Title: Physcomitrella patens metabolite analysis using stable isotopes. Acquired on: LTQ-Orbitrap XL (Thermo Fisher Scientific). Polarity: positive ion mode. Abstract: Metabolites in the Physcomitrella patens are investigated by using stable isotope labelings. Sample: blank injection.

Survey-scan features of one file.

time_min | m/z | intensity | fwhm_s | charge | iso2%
2.21 | 195.084 | 6.8e3 | 34 | - | -
2.21 | 578.126 | 5.9e3 | 36 | - | -
2.21 | 177.034 | 3.7e3 | 50 | - | -
2.21 | 304.183 | 3.3e3 | 82 | - | -
2.25 | 228.986 | 7.2e3 | 17 | - | -
2.25 | 198.154 | 6.5e3 | 51 | - | -
2.29 | 479.283 | 9.6e3 | 275 | - | -
2.29 | 305.894 | 5.3e3 | 58 | - | -
2.29 | 395.901 | 5.2e3 | 372 | - | -
2.29 | 578.109 | 4.5e3 | 42 | - | -
2.29 | 269.211 | 4.0e3 | 91 | - | -
2.29 | 278.233 | 3.4e3 | 41 | - | -
2.29 | 213.149 | 3.4e3 | 47 | - | -
2.34 | 312.016 | 5.0e3 | 34 | - | -
2.34 | 269.248 | 3.3e3 | 39 | - | -
2.34 | 606.149 | 3.2e3 | 17 | - | -
2.34 | 215.024 | 3.2e3 | 15 | - | -
2.38 | 578.246 | 4.2e3 | 15 | - | -
2.42 | 272.186 | 4.0e3 | 327 | - | -
2.42 | 182.991 | 3.5e3 | 25 | - | -
2.46 | 258.983 | 4.1e3 | 199 | - | -
2.50 | 182.989 | 6.4e3 | 66 | - | -
2.50 | 444.405 | 3.9e3 | 183 | - | -
2.50 | 267.981 | 3.7e3 | 42 | - | -
2.54 | 348.949 | 3.4e3 | 59 | - | -
2.58 | 578.188 | 5.5e3 | 15 | - | -
2.58 | 438.349 | 5.0e3 | 188 | - | -
2.58 | 176.921 | 4.1e3 | 103 | - | -
2.58 | 537.150 | 3.3e3 | 97 | - | -
2.66 | 290.997 | 3.2e3 | 46 | - | -
2.70 | 195.083 | 7.4e3 | 30 | - | -
2.70 | 232.974 | 6.9e3 | 80 | - | -
2.70 | 305.895 | 4.2e3 | 38 | - | -
2.70 | 164.136 | 3.2e3 | 30 | - | -
2.75 | 198.150 | 6.3e3 | 44 | - | -
2.75 | 263.169 | 5.9e3 | 228 | - | -
2.75 | 350.916 | 5.5e3 | 256 | - | -
2.75 | 142.976 | 3.3e3 | 121 | - | -
2.79 | 202.012 | 5.3e3 | 58 | - | -
2.79 | 578.120 | 5.0e3 | 25 | - | -
